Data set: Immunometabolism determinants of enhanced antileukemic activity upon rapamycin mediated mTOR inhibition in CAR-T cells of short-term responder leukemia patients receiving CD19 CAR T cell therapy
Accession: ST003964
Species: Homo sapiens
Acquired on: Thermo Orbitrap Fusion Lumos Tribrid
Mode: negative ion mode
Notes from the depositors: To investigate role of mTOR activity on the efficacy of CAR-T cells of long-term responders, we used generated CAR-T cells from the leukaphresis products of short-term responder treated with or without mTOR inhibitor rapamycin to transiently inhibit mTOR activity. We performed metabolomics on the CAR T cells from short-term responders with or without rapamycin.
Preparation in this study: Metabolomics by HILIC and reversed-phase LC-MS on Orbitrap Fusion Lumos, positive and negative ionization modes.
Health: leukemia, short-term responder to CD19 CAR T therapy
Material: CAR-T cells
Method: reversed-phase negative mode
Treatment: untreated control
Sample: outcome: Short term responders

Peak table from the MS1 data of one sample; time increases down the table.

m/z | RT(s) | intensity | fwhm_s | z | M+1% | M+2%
575.0530 | 1004 | 2.7e5 | 11 | - | - | -
523.0399 | 1004 | 2.5e5 | 10 | - | - | -
562.9953 | 1004 | 2.4e5 | 12 | - | - | -
171.0074 | 1004 | 2.4e5 | 20 | - | - | -
503.0342 | 1004 | 2.4e5 | 4 | - | - | -
224.9977 | 1004 | 2.2e5 | 8 | - | - | -
277.0100 | 1004 | 2.0e5 | 11 | - | - | -
561.0367 | 1005 | 6.3e5 | 104 | - | - | -
480.9927 | 1005 | 5.1e5 | 66 | - | - | -
591.0280 | 1005 | 3.2e5 | 15 | - | - | -
571.0406 | 1005 | 3.0e5 | 10 | - | - | -
563.0338 | 1005 | 3.0e5 | 16 | - | - | -
665.0411 | 1005 | 3.0e5 | 9 | - | - | -
743.0321 | 1005 | 2.8e5 | 8 | - | - | -
421.0295 | 1005 | 2.6e5 | 14 | - | - | -
531.0463 | 1005 | 2.5e5 | 15 | - | - | -
615.0461 | 1005 | 2.3e5 | 6 | - | - | -
259.1186 | 1005 | 3.7e5 | 39 | - | - | -
607.0219 | 1005 | 3.6e5 | 87 | - | - | -
589.0121 | 1005 | 2.6e5 | 6 | - | - | -
683.0313 | 1005 | 2.6e5 | 9 | - | - | -
317.1607 | 1005 | 2.1e5 | 30 | - | - | -
329.1607 | 1005 | 2.1e5 | 27 | - | - | -
384.9352 | 1006 | 6.3e5 | 16 | - | - | -
253.0104 | 1006 | 2.2e5 | 12 | - | - | -
722.5128 | 1007 | 7.3e5 | 22 | - | - | -
803.1962 | 1007 | 4.3e5 | 10 | - | - | -
493.4261 | 1007 | 3.3e5 | 6 | - | - | -
149.0096 | 1007 | 2.9e5 | 10 | - | - | -
133.9236 | 1007 | 2.2e5 | 15 | - | - | -
804.1969 | 1007 | 3.6e5 | 8 | - | - | -
661.0304 | 1007 | 2.1e5 | 8 | - | - | -
180.9731 | 1008 | 5.9e5 | 20 | - | - | -
452.9229 | 1008 | 4.9e5 | 15 | - | - | -
273.1342 | 1008 | 3.1e5 | 22 | - | - | -
201.0769 | 1008 | 2.7e5 | 26 | - | - | -
748.5282 | 1008 | 2.5e5 | 20 | - | - | -
236.9960 | 1008 | 2.1e5 | 8 | - | - | -
391.1974 | 1008 | 1.7e5 | 29 | - | - | -
241.1082 | 1008 | 1.7e5 | 25 | - | - | -
239.0597 | 1008 | 4.6e5 | 12 | - | - | -
165.0409 | 1008 | 4.0e5 | 18 | - | - | -
549.5251 | 1008 | 3.7e5 | 15 | - | - | -
805.1948 | 1008 | 3.4e5 | 8 | - | - | -
723.5161 | 1008 | 3.3e5 | 16 | - | - | -
118.9267 | 1008 | 2.1e5 | 8 | - | - | -
521.0432 | 1009 | 1.7e5 | 2 | - | - | -
245.1030 | 1009 | 3.3e5 | 48 | - | - | -
233.0042 | 1009 | 2.2e5 | 10 | - | - | -
593.0054 | 1009 | 1.8e5 | 5 | - | - | -
173.0819 | 1009 | 1.6e5 | 36 | - | - | -
227.0538 | 1010 | 3.3e5 | 23 | - | - | -
201.1132 | 1010 | 2.7e5 | 38 | - | - | -
375.0261 | 1010 | 2.1e5 | 4 | - | - | -
525.0554 | 1010 | 2.0e5 | 4 | - | - | -
285.0164 | 1010 | 1.9e5 | 6 | - | - | -
127.0012 | 1010 | 1.7e5 | 3 | - | - | -
271.1186 | 1010 | 1.9e5 | 24 | - | - | -
155.0714 | 1011 | 1.8e5 | 20 | - | - | -
162.9824 | 1011 | 1.5e5 | 3 | - | - | -
142.9290 | 1012 | 1.8e5 | 11 | - | - | -
113.9262 | 1012 | 1.4e5 | 9 | - | - | -
464.8787 | 1013 | 2.6e5 | 5 | - | - | -
331.1764 | 1013 | 1.4e5 | 28 | - | - | -
398.8868 | 1013 | 2.6e5 | 8 | - | - | -
287.1136 | 1013 | 1.4e5 | 23 | - | - | -
396.8913 | 1014 | 7.4e5 | 8 | - | - | -
330.8993 | 1014 | 4.2e5 | 8 | - | - | -
544.8219 | 1014 | 2.6e5 | 7 | - | - | -
546.8177 | 1014 | 1.8e5 | 6 | - | - | -
262.9116 | 1014 | 3.9e5 | 9 | - | - | -
294.1827 | 1014 | 1.2e5 | 27 | - | - | -
408.8473 | 1015 | 4.6e5 | 7 | - | - | -
476.8344 | 1015 | 4.3e5 | 8 | - | - | -
148.9390 | 1015 | 3.7e5 | 10 | - | - | -
478.8300 | 1015 | 3.6e5 | 7 | - | - | -
374.8966 | 1015 | 2.3e5 | 6 | - | - | -
118.9268 | 1015 | 2.0e5 | 9 | - | - | -
589.0320 | 1015 | 1.3e5 | 6 | - | - | -
226.9660 | 1016 | 5.1e5 | 7 | - | - | -
442.8844 | 1016 | 1.7e5 | 5 | - | - | -
130.9397 | 1016 | 1.7e5 | 9 | - | - | -
626.7608 | 1016 | 1.1e5 | 2 | - | - | -
306.9094 | 1016 | 7.5e5 | 6 | - | - | -
410.8428 | 1016 | 3.6e5 | 7 | - | - | -
104.9290 | 1016 | 3.5e5 | 11 | - | - | -
390.8420 | 1016 | 3.1e5 | 8 | - | - | -
488.7903 | 1016 | 2.6e5 | 6 | - | - | -
490.7858 | 1016 | 2.5e5 | 6 | - | - | -
196.9218 | 1016 | 2.0e5 | 11 | - | - | -
177.9031 | 1016 | 1.9e5 | 16 | - | - | -
272.9588 | 1016 | 1.3e5 | 2 | - | - | -
344.8513 | 1017 | 4.5e5 | 7 | - | - | -
308.9055 | 1017 | 4.1e5 | 5 | - | - | -
130.9836 | 1017 | 3.1e5 | 8 | - | - | -
392.8377 | 1017 | 2.8e5 | 7 | - | - | -
136.8946 | 1017 | 2.3e5 | 14 | - | - | -
454.8405 | 1017 | 1.6e5 | 6 | - | - | -
330.8308 | 1017 | 1.6e5 | 5 | - | - | -
332.8267 | 1017 | 1.5e5 | 4 | - | - | -
150.9345 | 1017 | 1.5e5 | 8 | - | - | -
193.9267 | 1017 | 1.3e5 | 5 | - | - | -
160.9355 | 1017 | 1.3e5 | 25 | - | - | -
331.1400 | 1017 | 1.2e5 | 27 | - | - | -
540.8007 | 1017 | 1.7e5 | 7 | - | - | -
129.9363 | 1018 | 7.5e5 | 19 | - | - | -
324.8823 | 1018 | 5.1e5 | 7 | - | - | -
470.8176 | 1018 | 2.7e5 | 5 | - | - | -
538.8049 | 1018 | 2.7e5 | 6 | - | - | -
460.8576 | 1018 | 1.5e5 | 10 | - | - | -
389.0227 | 1018 | 1.2e5 | 7 | - | - | -
458.8620 | 1019 | 4.3e5 | 10 | - | - | -
526.8491 | 1019 | 1.6e5 | 13 | - | - | -
606.7929 | 1019 | 1.3e5 | 6 | - | - | -
304.9142 | 1019 | 7.1e5 | 9 | - | - | -
390.8740 | 1019 | 6.6e5 | 10 | - | - | -
146.9612 | 1019 | 5.9e5 | 13 | - | - | -
288.9366 | 1019 | 4.1e5 | 7 | - | - | -
392.8698 | 1019 | 2.7e5 | 10 | - | - | -
452.8449 | 1019 | 1.7e5 | 5 | - | - | -
520.8321 | 1019 | 1.5e5 | 5 | - | - | -
178.9490 | 1019 | 1.5e5 | 15 | - | - | -
319.8895 | 1019 | 1.5e5 | 8 | - | - | -
375.1660 | 1019 | 1.1e5 | 25 | - | - | -
372.9013 | 1020 | 2.3e5 | 10 | - | - | -
164.9273 | 1020 | 2.2e5 | 37 | - | - | -
440.8892 | 1020 | 1.6e5 | 8 | - | - | -
337.8620 | 1020 | 1.4e5 | 9 | - | - | -
431.2289 | 1020 | 1.2e5 | 24 | - | - | -
828.5736 | 1020 | 2.4e5 | 25 | - | - | -
310.9312 | 1021 | 3.8e5 | 18 | - | - | -
599.0352 | 1021 | 1.2e5 | 7 | - | - | -
847.5898 | 1021 | 1.1e5 | 13 | - | - | -
189.9316 | 1022 | 4.2e5 | 22 | - | - | -
854.5892 | 1022 | 3.1e5 | 29 | 1 | 54 | -
246.8864 | 1022 | 1.2e5 | 18 | - | - | -
185.0819 | 1022 | 1.2e5 | 26 | - | - | -
593.0442 | 1022 | 1.1e5 | 15 | - | - | -
389.1817 | 1022 | 1.1e5 | 18 | - | - | -
347.1712 | 1022 | 1.1e5 | 29 | - | - | -
651.0278 | 1022 | 1.1e5 | 5 | - | - | -
244.9853 | 1022 | 1.1e5 | 30 | - | - | -
514.9965 | 1022 | 1.0e5 | 3 | - | - | -
852.5758 | 1022 | 6.9e5 | 20 | 1 | 48 | -
805.5796 | 1022 | 4.0e5 | 21 | - | - | -
802.5603 | 1022 | 2.6e5 | 22 | 1 | 51 | -
145.9417 | 1022 | 2.2e5 | 28 | - | - | -
452.4113 | 1022 | 2.0e5 | 11 | - | - | -
719.5352 | 1022 | 1.5e5 | 17 | - | - | -
770.5707 | 1022 | 1.5e5 | 19 | - | - | -
359.1712 | 1022 | 1.1e5 | 25 | - | - | -
227.0539 | 1022 | 1.0e5 | 19 | - | - | -
846.5864 | 1023 | 2.0e5 | 21 | - | - | -
118.9265 | 1023 | 1.7e5 | 5 | - | - | -
257.9189 | 1023 | 1.1e5 | 13 | - | - | -
242.1762 | 1023 | 1.0e5 | 26 | - | - | -
426.9835 | 1023 | 9.2e4 | 7 | - | - | -
560.9998 | 1023 | 9.1e4 | 10 | - | - | -
776.5449 | 1023 | 2.8e5 | 18 | 1 | 51 | -
687.5446 | 1023 | 1.0e5 | 17 | - | - | -
627.0294 | 1023 | 8.9e4 | 3 | - | - | -
826.5605 | 1024 | 6.2e5 | 25 | 1 | 59 | -
187.9418 | 1024 | 3.0e5 | 36 | - | - | -
378.9183 | 1024 | 2.6e5 | 23 | - | - | -
870.5866 | 1024 | 1.4e5 | 18 | - | - | -
829.5785 | 1024 | 1.3e5 | 18 | - | - | -
357.1919 | 1024 | 1.2e5 | 20 | - | - | -
212.9978 | 1024 | 9.9e4 | 9 | - | - | -
749.5756 | 1024 | 9.9e4 | 14 | - | - | -
113.0608 | 1024 | 8.4e4 | 24 | - | - | -
528.9936 | 1024 | 7.9e4 | 7 | - | - | -
362.8754 | 1025 | 3.4e5 | 31 | 1 | 29 | -
166.0510 | 1025 | 2.5e5 | 39 | - | - | -
387.2024 | 1025 | 1.4e5 | 23 | - | - | -
217.1081 | 1025 | 1.2e5 | 26 | - | - | -
257.1394 | 1025 | 1.1e5 | 22 | - | - | -
898.5785 | 1025 | 1.1e5 | 10 | - | - | -
301.1295 | 1025 | 1.0e5 | 11 | - | - | -
333.1921 | 1025 | 9.7e4 | 5 | - | - | -
243.0873 | 1025 | 9.3e4 | 4 | - | - | -
127.0401 | 1025 | 9.1e4 | 33 | - | - | -
745.5519 | 1025 | 3.5e5 | 22 | 1 | 50 | -
299.1501 | 1025 | 1.3e5 | 27 | - | - | -
447.2238 | 1025 | 1.1e5 | 25 | - | - | -
750.5303 | 1025 | 1.1e5 | 11 | - | - | -
589.0319 | 1025 | 1.1e5 | 6 | - | - | -
402.9839 | 1025 | 1.1e5 | 5 | - | - | -
501.0185 | 1025 | 1.0e5 | 24 | - | - | -
273.0979 | 1025 | 9.7e4 | 35 | - | - | -
227.0926 | 1025 | 8.4e4 | 23 | - | - | -
175.0612 | 1026 | 1.1e5 | 38 | - | - | -
647.0146 | 1026 | 1.1e5 | 5 | - | - | -
385.0295 | 1026 | 1.1e5 | 18 | - | - | -
266.9878 | 1026 | 1.1e5 | 5 | - | - | -
446.9062 | 1026 | 9.9e4 | 9 | - | - | -
239.0925 | 1026 | 8.5e4 | 14 | - | - | -
747.5659 | 1026 | 6.1e5 | 20 | 1 | 47 | -
316.9850 | 1026 | 1.2e5 | 10 | - | - | -
555.0291 | 1026 | 1.1e5 | 24 | - | - | -
609.0392 | 1026 | 9.4e4 | 5 | - | - | -
483.0276 | 1026 | 8.6e4 | 7 | - | - | -
513.0366 | 1026 | 8.5e4 | 8 | - | - | -
502.9963 | 1027 | 1.1e5 | 6 | - | - | -
539.0348 | 1027 | 9.5e4 | 5 | - | - | -
142.8967 | 1028 | 1.3e5 | 43 | - | - | -
526.9971 | 1028 | 9.3e4 | 3 | - | - | -
543.0284 | 1028 | 9.0e4 | 10 | - | - | -
514.9966 | 1028 | 8.9e4 | 11 | - | - | -
154.9926 | 1028 | 7.7e4 | 28 | - | - | -
187.0976 | 1028 | 1.3e5 | 41 | - | - | -
118.9269 | 1029 | 1.8e5 | 27 | - | - | -
231.0874 | 1029 | 1.5e5 | 32 | - | - | -
204.9892 | 1029 | 9.0e4 | 4 | - | - | -
566.3464 | 1029 | 2.2e5 | 9 | - | - | -
473.2812 | 1029 | 1.1e5 | 33 | - | - | -
241.0720 | 1029 | 1.1e5 | 19 | - | - | -
422.9905 | 1029 | 9.7e4 | 6 | - | - | -
384.9354 | 1029 | 9.3e4 | 9 | - | - | -
361.1505 | 1029 | 7.2e4 | 5 | - | - | -
213.0768 | 1030 | 9.5e4 | 20 | - | - | -
550.9959 | 1030 | 8.2e4 | 25 | - | - | -
417.0365 | 1030 | 7.9e4 | 4 | - | - | -
505.2657 | 1030 | 7.4e4 | 6 | - | - | -
194.9058 | 1030 | 1.3e5 | 28 | - | - | -
435.9579 | 1030 | 1.1e5 | 9 | - | - | -
417.2130 | 1030 | 9.1e4 | 16 | - | - | -
132.8678 | 1031 | 4.1e5 | 56 | - | - | -
299.9193 | 1031 | 2.2e5 | 28 | - | - | -
316.9481 | 1031 | 1.7e5 | 25 | - | - | -
309.1741 | 1031 | 1.3e5 | 30 | - | - | -
367.9064 | 1031 | 1.3e5 | 20 | - | - | -
505.0317 | 1031 | 1.1e5 | 20 | - | - | -
627.0292 | 1031 | 8.8e4 | 12 | - | - | -
559.0032 | 1031 | 8.6e4 | 5 | - | - | -
577.0120 | 1031 | 8.4e4 | 3 | - | - | -
461.0435 | 1031 | 7.8e4 | 8 | - | - | -
343.1399 | 1031 | 7.8e4 | 16 | - | - | -
203.9367 | 1033 | 8.5e4 | 43 | - | - | -
402.9844 | 1033 | 7.9e4 | 16 | - | - | -
204.9893 | 1033 | 7.7e4 | 6 | - | - | -
499.0405 | 1033 | 7.3e4 | 11 | - | - | -
136.8629 | 1033 | 1.4e5 | 50 | - | - | -
607.0227 | 1033 | 8.5e4 | 15 | - | - | -
528.9936 | 1033 | 8.0e4 | 5 | - | - | -
599.0357 | 1033 | 7.8e4 | 7 | - | - | -
293.0035 | 1033 | 7.2e4 | 5 | - | - | -
540.3309 | 1034 | 1.5e5 | 14 | - | - | -
559.0413 | 1034 | 8.3e4 | 23 | - | - | -
571.0030 | 1034 | 7.6e4 | 4 | - | - | -
353.0239 | 1034 | 8.3e4 | 9 | - | - | -
502.9963 | 1034 | 7.3e4 | 7 | - | - | -
248.0800 | 1036 | 2.1e5 | 40 | - | - | -
243.0874 | 1037 | 9.2e4 | 31 | - | - | -
422.9904 | 1037 | 7.4e4 | 5 | - | - | -
613.0135 | 1037 | 7.2e4 | 5 | - | - | -
539.0350 | 1038 | 7.6e4 | 14 | - | - | -
136.8946 | 1038 | 7.3e4 | 25 | - | - | -
389.1815 | 1038 | 8.0e4 | 18 | - | - | -
204.9565 | 1041 | 1.3e5 | 23 | - | - | -
230.9559 | 1043 | 3.0e5 | 29 | - | - | -
342.9831 | 1043 | 9.4e4 | 21 | - | - | -
142.9926 | 1043 | 7.1e4 | 38 | - | - | -
394.8908 | 1044 | 1.1e5 | 36 | - | - | -
213.8798 | 1044 | 7.7e4 | 13 | - | - | -
134.8653 | 1046 | 2.8e5 | 56 | - | - | -
326.9034 | 1048 | 1.3e5 | 31 | - | - | -
154.9742 | 1050 | 2.5e5 | 35 | - | - | -
187.9288 | 1050 | 9.2e4 | 32 | - | - | -
169.8341 | 1050 | 9.0e4 | 28 | - | - | -
335.8910 | 1050 | 1.3e5 | 29 | - | - | -
325.8622 | 1050 | 9.8e4 | 32 | - | - | -
258.9157 | 1051 | 1.8e5 | 35 | - | - | -
315.8335 | 1052 | 8.7e4 | 33 | - | - | -
256.9551 | 1052 | 2.3e5 | 34 | - | - | -
279.8565 | 1052 | 7.8e4 | 29 | - | - | -
170.8333 | 1054 | 3.0e5 | 27 | - | - | -
172.8306 | 1054 | 1.8e5 | 25 | - | - | -
167.8367 | 1054 | 8.2e4 | 22 | - | - | -
174.8287 | 1054 | 7.2e4 | 26 | - | - | -
168.8363 | 1055 | 2.0e5 | 25 | - | - | -
353.8959 | 1055 | 7.8e4 | 30 | - | - | -
371.9008 | 1055 | 1.3e5 | 33 | - | - | -
181.8976 | 1056 | 7.4e4 | 26 | - | - | -
309.8567 | 1057 | 1.0e5 | 30 | - | - | -
336.8586 | 1058 | 9.8e4 | 29 | - | - | -
375.8433 | 1059 | 1.2e5 | 25 | - | - | -
126.8810 | 1060 | 1.5e5 | 27 | - | - | -
277.1443 | 1060 | 7.7e4 | 23 | - | - | -
257.9135 | 1061 | 2.0e5 | 32 | - | - | -
277.8765 | 1061 | 9.3e4 | 26 | - | - | -
229.8743 | 1061 | 3.8e5 | 30 | - | - | -
320.8866 | 1061 | 1.2e5 | 38 | - | - | -
375.8778 | 1061 | 7.8e4 | 30 | - | - | -
231.8712 | 1062 | 1.5e5 | 27 | - | - | -
127.0012 | 1062 | 1.5e5 | 48 | - | - | -
488.8284 | 1062 | 1.0e5 | 24 | - | - | -
424.8183 | 1062 | 9.8e4 | 25 | - | - | -
170.8709 | 1063 | 2.0e5 | 26 | - | - | -
424.1144 | 1063 | 1.3e5 | 22 | - | - | -
275.8795 | 1064 | 2.3e5 | 29 | - | - | -
356.8306 | 1064 | 1.2e5 | 25 | - | - | -
128.8781 | 1064 | 9.5e4 | 24 | - | - | -
420.8413 | 1064 | 2.3e5 | 24 | - | - | -
223.8395 | 1065 | 8.5e4 | 27 | - | - | -
172.8679 | 1066 | 1.3e5 | 23 | - | - | -
498.7841 | 1067 | 7.3e4 | 21 | - | - | -
160.8421 | 1068 | 5.8e5 | 21 | - | - | -
162.8391 | 1068 | 5.3e5 | 21 | - | - | -
118.9267 | 1068 | 9.8e4 | 7 | - | - | -
219.8455 | 1068 | 6.6e5 | 36 | - | - | -
221.8425 | 1068 | 4.4e5 | 26 | - | - | -
416.0826 | 1068 | 1.7e5 | 18 | 1 | 22 | 21
129.0193 | 1068 | 1.0e5 | 18 | - | - | -
265.8508 | 1069 | 4.7e5 | 25 | - | - | -
267.8478 | 1069 | 3.1e5 | 25 | - | - | -
164.8362 | 1069 | 1.7e5 | 21 | - | - | -
297.8273 | 1069 | 9.4e4 | 70 | - | - | -
141.8681 | 1069 | 7.3e4 | 14 | - | - | -
187.8611 | 1069 | 6.9e5 | 12 | - | - | -
414.0856 | 1069 | 2.4e5 | 51 | - | - | -
189.8699 | 1069 | 1.3e5 | 47 | - | - | -
187.8737 | 1069 | 1.0e5 | 71 | - | - | -
159.8787 | 1069 | 9.8e4 | 14 | - | - | -
189.8581 | 1070 | 4.0e5 | 12 | - | - | -
213.8731 | 1070 | 1.3e5 | 63 | - | - | -
129.8673 | 1070 | 7.8e4 | 41 | - | - | -
197.8898 | 1071 | 2.0e5 | 19 | - | - | -
219.8626 | 1071 | 2.4e5 | 65 | - | - | -
214.8800 | 1072 | 6.0e5 | 7 | - | - | -
122.8942 | 1072 | 1.9e5 | 26 | - | - | -
216.8771 | 1072 | 1.6e5 | 6 | - | - | -
242.8874 | 1072 | 4.4e5 | 9 | - | - | -
241.8990 | 1072 | 3.7e5 | 5 | - | - | -
234.8558 | 1072 | 2.7e5 | 9 | - | - | -
129.9758 | 1072 | 2.0e5 | 43 | - | - | -
224.9088 | 1072 | 1.5e5 | 7 | - | - | -
207.9186 | 1073 | 2.7e5 | 14 | - | - | -
197.8522 | 1073 | 1.2e5 | 12 | - | - | -
324.8463 | 1073 | 1.0e5 | 10 | - | - | -
240.9025 | 1073 | 8.5e4 | 9 | - | - | -
245.8947 | 1074 | 4.1e5 | 5 | - | - | -
232.8588 | 1074 | 3.8e5 | 9 | - | - | -
269.9063 | 1074 | 1.8e5 | 5 | - | - | -
244.8845 | 1074 | 1.6e5 | 8 | - | - | -
256.8932 | 1074 | 1.1e5 | 10 | - | - | -
195.8552 | 1074 | 9.2e4 | 14 | - | - | -
226.9093 | 1074 | 8.9e4 | 8 | - | - | -
163.9288 | 1074 | 7.6e4 | 14 | - | - | -
259.8775 | 1074 | 2.6e5 | 5 | - | - | -
191.9463 | 1074 | 1.9e5 | 13 | - | - | -
224.9214 | 1074 | 1.2e5 | 10 | - | - | -
369.8438 | 1074 | 1.1e5 | 9 | - | - | -
174.9264 | 1075 | 7.6e4 | 8 | - | - | -
116.9216 | 1075 | 7.5e4 | 6 | - | - | -
132.9235 | 1075 | 3.9e5 | 13 | - | - | -
163.8975 | 1076 | 5.7e5 | 13 | - | - | -
119.9075 | 1076 | 4.8e5 | 13 | - | - | -
165.8945 | 1076 | 2.2e5 | 12 | - | - | -
121.9046 | 1076 | 1.5e5 | 14 | - | - | -
140.9863 | 1077 | 1.7e5 | 14 | - | - | -
116.9230 | 1077 | 9.8e4 | 6 | - | - | -
125.8732 | 1077 | 7.4e5 | 46 | - | - | -
127.8703 | 1077 | 4.9e5 | 47 | - | - | -
163.8470 | 1077 | 3.8e5 | 8 | - | - | -
161.8500 | 1077 | 3.6e5 | 9 | - | - | -
259.8162 | 1077 | 3.4e5 | 6 | - | - | -
203.8444 | 1077 | 2.4e5 | 10 | - | - | -
181.8378 | 1077 | 2.0e5 | 6 | - | - | -
165.8440 | 1077 | 1.2e5 | 9 | - | - | -
116.9239 | 1077 | 1.2e5 | 6 | - | - | -
119.9470 | 1077 | 1.1e5 | 44 | - | - | -
246.8865 | 1077 | 1.0e5 | 10 | - | - | -
185.0126 | 1077 | 9.4e4 | 13 | - | - | -
203.7991 | 1077 | 9.2e4 | 6 | - | - | -
160.8422 | 1078 | 5.9e5 | 7 | - | - | -
162.8392 | 1078 | 5.8e5 | 6 | - | - | -
157.8631 | 1078 | 5.2e5 | 26 | - | - | -
153.8687 | 1078 | 3.4e5 | 9 | - | - | -
297.7335 | 1078 | 3.4e5 | 4 | 1 | 14 | 52
243.7905 | 1078 | 3.0e5 | 4 | - | - | -
179.8411 | 1078 | 2.3e5 | 6 | - | - | -
251.8223 | 1078 | 2.1e5 | 7 | - | - | -
155.8658 | 1078 | 2.1e5 | 9 | - | - | -
164.8362 | 1078 | 1.8e5 | 6 | - | - | -
196.8115 | 1078 | 1.6e5 | 6 | - | - | -
177.8450 | 1078 | 1.4e5 | 6 | - | - | -
211.8308 | 1078 | 1.3e5 | 8 | - | - | -
439.6847 | 1078 | 8.3e4 | 3 | - | - | -
253.8194 | 1078 | 7.6e4 | 6 | - | - | -
118.9268 | 1078 | 5.6e5 | 8 | - | - | -
193.8158 | 1078 | 4.6e5 | 6 | - | - | -
241.7936 | 1078 | 4.6e5 | 4 | - | - | -
277.7702 | 1078 | 3.2e5 | 4 | 1 | 13 | 94
174.8873 | 1078 | 1.9e5 | 6 | - | - | -
281.7642 | 1078 | 1.1e5 | 4 | - | - | -
316.7791 | 1078 | 9.9e4 | 5 | - | - | -
343.7161 | 1078 | 8.4e4 | 4 | - | - | -
259.8559 | 1078 | 8.2e4 | 11 | - | - | -
256.8221 | 1078 | 7.2e4 | 6 | - | - | -
256.8464 | 1079 | 3.0e5 | 6 | - | - | -
